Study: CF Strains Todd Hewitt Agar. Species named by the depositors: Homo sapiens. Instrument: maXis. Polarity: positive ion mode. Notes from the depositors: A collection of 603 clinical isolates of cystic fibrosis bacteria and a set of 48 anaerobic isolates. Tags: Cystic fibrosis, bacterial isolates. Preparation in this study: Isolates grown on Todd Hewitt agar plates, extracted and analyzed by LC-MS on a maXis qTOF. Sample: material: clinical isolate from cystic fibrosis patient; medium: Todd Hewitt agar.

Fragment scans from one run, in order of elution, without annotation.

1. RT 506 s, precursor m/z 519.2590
210.0511 15
251.0450 32
251.1404 12
283.8060 14
307.1076 18
308.1305 13
331.2480 16
363.1668 14
365.1766 14
519.2586 100

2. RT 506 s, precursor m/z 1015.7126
353.1962 10
566.8000 10
684.0115 10
685.4378 100
686.4377 39
687.4291 18
688.4415 10
695.2092 11
702.4086 9
845.5853 11

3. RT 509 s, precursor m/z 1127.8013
203.2556 4
274.8094 5
465.3537 100
466.3572 36
467.3597 13
468.4391 29
468.8416 5
468.9061 5
469.4405 7
685.4388 7

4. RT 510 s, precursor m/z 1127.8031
291.1507 3
357.0027 4
404.4374 4
462.3479 3
465.3550 100
466.3576 30
466.4168 4
467.3604 11
468.4362 17
686.4551 4

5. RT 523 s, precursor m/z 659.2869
87.0456 21
263.3289 16
269.8659 14
356.2142 14
439.1985 19
495.2604 65
551.3328 64
552.3238 16
607.3914 37
659.2840 100

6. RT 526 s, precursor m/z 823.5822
176.7868 19
299.2590 17
333.9127 17
344.8591 17
482.7523 17
523.4714 100
525.4822 20
582.2674 17
685.4308 33
686.4268 25

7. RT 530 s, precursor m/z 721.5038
209.0695 16
473.2763 16
551.3293 24
577.5160 18
578.5080 19
607.3867 30
608.4119 20
663.4444 47
685.4340 100
686.4370 22

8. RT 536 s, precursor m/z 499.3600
119.0868 11
123.0369 9
184.8859 10
215.0677 10
220.1762 10
293.0969 11
464.7652 10
494.3424 11
497.3622 12
499.3600 100

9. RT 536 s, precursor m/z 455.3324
76.9830 13
184.8914 12
187.1363 11
194.9058 14
297.1986 10
301.1494 13
328.9326 11
349.1875 10
440.4285 10
455.3310 100

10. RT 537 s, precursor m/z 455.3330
97.0646 12
109.0988 11
135.1120 13
157.0797 13
169.1423 12
177.0615 17
184.8805 11
229.0843 12
391.2097 11
455.3329 100

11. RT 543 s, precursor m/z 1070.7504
221.1759 17
236.1577 13
250.1768 47
362.3016 19
406.3288 72
407.3299 44
408.3033 13
685.4329 100
686.4394 28
687.4507 15

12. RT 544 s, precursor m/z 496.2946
176.0631 10
195.1391 8
234.1306 8
243.8444 9
283.2737 9
292.1551 8
362.3065 10
363.2758 11
494.5716 8
496.2944 100

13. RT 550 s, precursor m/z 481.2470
121.9589 7
155.1276 8
173.0820 8
176.9637 9
257.1585 9
425.1840 18
426.1813 10
445.3780 7
478.4482 8
481.2455 100

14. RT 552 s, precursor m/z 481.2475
120.0825 11
205.1077 11
205.1304 12
229.1777 12
229.9066 13
263.1673 11
270.1563 12
275.2643 13
348.1335 13
481.2480 100

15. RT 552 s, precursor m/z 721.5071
128.0686 9
382.3043 10
495.2673 28
551.3312 19
577.5131 15
607.3828 15
663.5316 9
664.4612 16
685.4366 100
686.4416 9

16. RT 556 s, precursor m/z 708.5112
495.2674 62
496.2661 33
496.2997 25
551.3276 90
552.3289 49
607.3943 83
608.3969 51
663.4551 100
664.4589 67
665.4501 33

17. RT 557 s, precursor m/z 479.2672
110.1018 12
118.9696 12
168.1766 11
184.9074 11
198.9001 15
217.0750 11
361.7688 11
401.3039 11
477.3788 11
479.2685 100

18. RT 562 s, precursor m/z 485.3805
179.1093 12
187.1443 12
219.1714 19
317.8931 12
344.1534 15
359.3795 12
365.9629 13
483.3933 13
483.4370 13
485.3814 100

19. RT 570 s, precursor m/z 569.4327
157.1010 33
219.1709 34
246.9797 24
307.1993 27
354.6649 20
363.2676 100
364.2716 36
512.2657 28
567.3295 22
569.4352 59

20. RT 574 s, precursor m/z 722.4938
495.2758 27
496.2660 16
551.3297 23
577.5093 17
607.3867 44
608.3948 41
663.4478 20
664.4456 21
685.4332 100
686.4365 13

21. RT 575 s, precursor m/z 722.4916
297.1403 5
495.2661 8
551.3262 15
607.3937 14
608.3920 5
609.4034 7
663.4571 17
666.4634 5
685.4353 100
686.4470 9

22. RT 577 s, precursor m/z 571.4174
89.0730 9
133.0864 8
157.0802 8
177.1035 8
312.3264 7
347.1431 10
507.4663 8
569.3163 8
569.4644 8
571.4147 100

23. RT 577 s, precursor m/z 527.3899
89.0599 13
190.0516 15
211.0515 13
217.2770 12
298.2718 14
316.2362 12
417.2208 14
465.7721 13
473.3882 13
527.3882 100

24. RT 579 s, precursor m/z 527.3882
113.0622 7
129.9738 7
178.0860 8
243.1254 7
277.2092 7
323.1094 7
343.1353 8
507.2413 8
525.2930 7
527.3893 100

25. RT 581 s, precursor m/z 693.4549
125.1207 7
227.1304 11
437.2160 10
505.3461 10
549.4844 7
551.3379 9
691.3595 7
691.4537 11
691.5173 9
693.4519 100

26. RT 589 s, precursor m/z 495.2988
89.1089 12
102.0931 11
189.0148 10
239.1212 10
318.8051 11
423.3059 10
491.8222 9
493.3664 11
493.5563 14
495.2973 100

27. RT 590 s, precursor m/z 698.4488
87.0440 53
117.0866 25
199.1304 31
200.1176 44
203.1248 56
206.9167 26
233.1743 29
261.1666 27
309.1608 30
698.4459 100

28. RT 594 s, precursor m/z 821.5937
133.0840 15
175.1358 15
186.1315 16
383.9891 15
523.4717 20
657.3806 15
771.7744 14
802.9152 15
815.7473 14
821.5954 100

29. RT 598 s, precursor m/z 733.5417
87.0441 7
117.0902 7
177.1174 8
423.2401 7
555.1184 7
638.4861 7
729.4683 6
730.0076 8
731.1306 8
733.5397 100

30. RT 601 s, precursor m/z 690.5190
82.9441 46
90.9762 49
309.2687 46
339.1818 47
367.2830 48
412.9157 45
549.7634 47
551.4520 46
687.4393 57
690.5173 100

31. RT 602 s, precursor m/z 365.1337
117.8427 72
183.1869 49
203.0883 59
247.0927 57
299.2721 54
306.2801 75
328.2335 77
349.3170 100
351.3341 60
352.2028 52

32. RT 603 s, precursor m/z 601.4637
149.0189 9
217.1164 8
223.1301 8
265.2353 9
363.2721 9
375.2067 12
432.2402 10
539.4883 8
598.4034 13
601.4633 100

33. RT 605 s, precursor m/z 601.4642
152.1509 11
161.1165 10
164.9952 10
198.8610 9
216.1740 11
346.9880 11
586.1003 9
598.4014 9
598.8941 11
601.4630 100

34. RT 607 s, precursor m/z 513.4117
135.1214 6
151.0423 6
161.1218 6
283.2628 12
287.1211 7
344.7702 7
411.2659 9
454.3506 6
457.3097 9
513.4104 100

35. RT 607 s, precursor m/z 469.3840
104.1096 11
143.0448 14
242.9575 12
294.0714 11
355.0771 11
368.3557 10
427.3073 11
466.5369 10
467.3192 15
469.3862 100

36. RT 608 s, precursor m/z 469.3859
133.1162 9
175.0386 8
197.1633 7
205.1618 8
255.2368 7
261.0818 9
368.3557 7
410.0734 7
467.3701 7
469.3846 100

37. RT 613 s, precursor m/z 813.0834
117.0905 100
175.1354 37
186.1212 92
200.1585 33
204.8430 29
215.1487 39
273.1834 90
290.1810 31
389.2632 35
811.5797 30

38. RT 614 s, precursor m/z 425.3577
132.1020 9
247.2335 10
253.0563 9
377.2486 12
384.2073 9
385.2601 10
407.2873 18
408.2935 17
423.3260 100
425.3593 51

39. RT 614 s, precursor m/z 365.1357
80.9539 81
85.0319 100
95.0870 85
140.0693 84
145.1518 82
167.1472 75
183.1794 81
183.2086 88
199.9588 74
303.1502 74

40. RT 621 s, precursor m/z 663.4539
495.2633 14
551.3287 68
552.3298 30
592.5825 14
598.3990 14
607.3885 100
608.3997 45
609.4035 19
661.4752 39
663.4604 87

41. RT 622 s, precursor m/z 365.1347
116.1035 55
137.0579 56
149.1379 57
162.0543 55
169.1193 61
173.0978 80
183.1845 100
184.1723 55
184.8835 61
285.2984 80

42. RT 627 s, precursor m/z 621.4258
100.0699 10
133.0810 11
147.1143 10
174.0501 11
176.0648 15
193.0858 10
547.4843 13
619.2706 12
619.3599 42
621.4276 100

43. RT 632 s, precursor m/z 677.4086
83.0875 17
130.0949 13
166.0854 13
195.1286 13
359.1059 14
398.1817 13
449.2136 13
469.2260 13
545.3233 13
677.4099 100

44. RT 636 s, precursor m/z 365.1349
86.0965 86
125.1001 100
127.0177 78
140.0997 92
172.0346 97
185.8845 72
246.2059 82
256.2568 70
284.2846 76
303.2260 73

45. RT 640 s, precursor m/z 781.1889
87.0447 24
224.0606 23
355.0693 21
356.0669 19
356.0786 26
357.0701 25
361.0210 42
373.1075 29
779.5027 28
781.1904 100

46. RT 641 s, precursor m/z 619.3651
133.0888 21
218.8159 19
284.2653 19
328.8286 19
390.2477 18
509.2160 21
515.3246 23
617.4810 23
617.5687 30
619.3640 100

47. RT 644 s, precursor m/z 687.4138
80.8876 20
155.1051 16
175.0277 18
255.2331 18
270.9832 17
287.0060 17
549.4856 31
559.5321 19
685.4363 39
687.4136 100

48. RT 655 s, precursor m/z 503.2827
176.0681 11
319.1811 13
399.2346 15
457.2767 22
458.2732 12
500.7940 13
501.3382 11
501.4225 14
501.5016 11
503.2789 100

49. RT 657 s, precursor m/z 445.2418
97.0685 14
162.0514 15
176.0678 20
193.0893 18
301.2767 14
399.2302 22
399.2692 16
402.4676 14
443.3390 32
445.2372 100

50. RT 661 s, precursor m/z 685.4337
93.0700 18
142.9375 19
163.1414 18
219.1154 20
282.3172 19
324.1689 19
447.3597 18
543.3544 18
683.4271 59
685.4328 100

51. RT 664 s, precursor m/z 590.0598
162.0516 21
228.8197 18
352.3000 15
445.3988 15
521.3629 15
553.4945 16
573.4022 15
587.4847 15
587.5439 100
588.5497 38

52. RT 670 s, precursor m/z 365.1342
85.0262 94
90.9760 76
125.0713 82
183.1866 82
184.1671 81
184.1860 90
191.2069 98
311.9342 94
324.1111 100
363.1496 84

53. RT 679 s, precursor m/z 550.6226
133.0875 14
144.0733 17
239.1544 16
283.7818 12
324.0326 12
332.2682 12
382.3850 12
422.2992 12
432.8716 11
550.6254 100

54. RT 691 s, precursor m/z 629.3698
115.0794 10
269.2513 9
351.7323 9
372.1760 10
447.3929 10
626.5310 10
626.7151 14
627.3761 9
627.5679 9
629.3718 100

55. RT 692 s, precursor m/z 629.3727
90.9764 9
123.9384 8
130.1559 6
161.1320 7
184.2084 6
188.0842 7
244.8422 7
251.1817 7
543.6386 6
629.3741 100

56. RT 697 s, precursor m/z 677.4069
117.0908 14
135.1073 14
253.0529 13
301.8948 15
305.2094 16
467.2111 15
598.3784 14
675.1130 14
675.4694 18
677.4112 100

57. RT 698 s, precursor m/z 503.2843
162.0500 15
163.0406 17
184.9786 15
298.2734 15
457.2784 39
458.2785 34
500.5205 22
501.3325 26
501.4363 19
503.2813 100

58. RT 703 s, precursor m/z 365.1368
178.0053 69
184.1983 68
184.8977 42
194.1361 44
199.1369 63
210.0549 41
240.2733 43
324.3213 49
349.3342 100
359.3289 44

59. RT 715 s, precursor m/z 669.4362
319.2058 13
452.0728 12
467.1999 15
530.3655 15
587.4273 15
595.8570 12
617.8986 12
667.4105 12
667.5154 14
669.4362 100

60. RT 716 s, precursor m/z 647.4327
112.1197 12
186.1204 10
230.9836 12
447.9023 10
608.4155 100
609.2714 13
609.4180 38
645.4072 13
645.4831 16
647.4364 47

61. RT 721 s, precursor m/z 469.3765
132.9832 64
161.0133 93
174.0498 64
184.8861 75
202.2168 83
212.2406 66
218.1663 69
287.1724 100
404.8967 62
469.3817 67

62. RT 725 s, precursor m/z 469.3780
87.0473 86
116.0584 85
162.0540 65
184.8886 75
196.0620 62
228.2122 61
242.9508 100
287.1758 82
288.2030 60
428.0632 63

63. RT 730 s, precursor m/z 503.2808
102.1351 34
148.0302 26
163.1333 20
244.1268 23
258.0804 20
369.0269 23
399.2361 41
457.2820 53
501.3787 43
503.2800 100

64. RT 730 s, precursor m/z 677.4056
121.0997 15
147.0041 17
248.2158 15
341.0186 15
355.9809 16
454.2101 14
483.0919 14
551.3215 19
674.4933 15
677.4056 100

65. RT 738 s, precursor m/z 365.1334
105.0685 69
109.0982 65
158.9631 64
162.0537 59
162.9960 100
179.1032 66
183.1818 63
208.9852 57
258.2293 55
363.1867 59

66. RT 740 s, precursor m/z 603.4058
87.0490 20
100.9152 19
107.0835 20
116.0561 22
122.0684 21
168.8888 19
536.4394 19
555.2956 19
601.1625 25
603.4009 100

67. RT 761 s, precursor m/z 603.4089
90.9834 13
181.0101 14
223.1021 14
268.8527 14
371.1631 16
428.3122 13
467.2222 14
569.5262 15
601.4454 18
603.4061 100

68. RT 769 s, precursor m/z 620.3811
109.0979 29
201.1293 27
312.0439 30
411.1452 32
537.4047 55
539.9975 29
596.3934 26
617.3953 27
617.4736 28
620.3804 100

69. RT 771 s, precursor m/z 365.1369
90.9790 86
162.0530 86
183.1902 83
184.1693 74
184.8876 84
231.0282 80
261.7975 81
304.7957 100
363.3395 81
365.1350 80

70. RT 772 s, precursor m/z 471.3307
88.0747 14
202.1078 14
219.0582 12
283.1750 15
289.1575 12
329.1656 11
335.2636 13
432.9622 10
469.3951 23
471.3298 100

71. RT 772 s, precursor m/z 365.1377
153.8363 97
158.9584 87
183.1909 84
184.1689 100
195.0987 62
226.9515 72
251.1766 77
267.1212 64
274.1688 69
308.6805 67

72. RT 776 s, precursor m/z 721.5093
131.0333 12
200.1398 11
495.2656 12
551.3267 14
552.3273 23
607.3956 37
609.3931 11
663.4692 40
685.4404 100
721.5109 12

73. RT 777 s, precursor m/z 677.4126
200.9590 15
495.2661 55
496.2694 25
538.3895 19
551.3302 94
552.3295 14
607.3962 100
608.4026 53
663.4544 75
677.4100 59

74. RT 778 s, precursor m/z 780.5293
87.0416 53
118.0838 30
226.9557 26
551.3301 45
607.3920 73
608.3952 30
663.4512 100
664.4598 53
665.4567 31
777.5750 22

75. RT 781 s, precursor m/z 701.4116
354.8877 14
362.0993 16
548.3820 14
648.5535 18
669.9452 15
675.4838 19
685.4451 17
698.9498 28
699.4568 14
701.4108 100

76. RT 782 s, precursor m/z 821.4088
156.1394 4
158.1134 5
158.1894 4
685.4357 100
685.5217 7
685.5853 3
686.1254 3
686.4391 36
687.4477 10
688.4424 4

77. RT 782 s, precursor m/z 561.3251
89.0619 19
140.0410 14
216.1010 15
272.9898 15
412.3304 14
519.4444 16
557.6879 16
558.4722 13
559.3774 54
561.3247 100

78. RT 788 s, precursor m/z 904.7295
240.2272 24
241.1795 28
242.2834 100
243.1153 16
243.2865 26
244.1752 14
551.3251 14
607.3954 15
608.3878 16
663.4576 28

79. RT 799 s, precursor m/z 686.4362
251.1495 24
302.8211 23
313.2634 26
393.4577 26
396.0131 21
435.2742 28
446.9435 23
549.4876 100
677.9720 26
686.4382 57
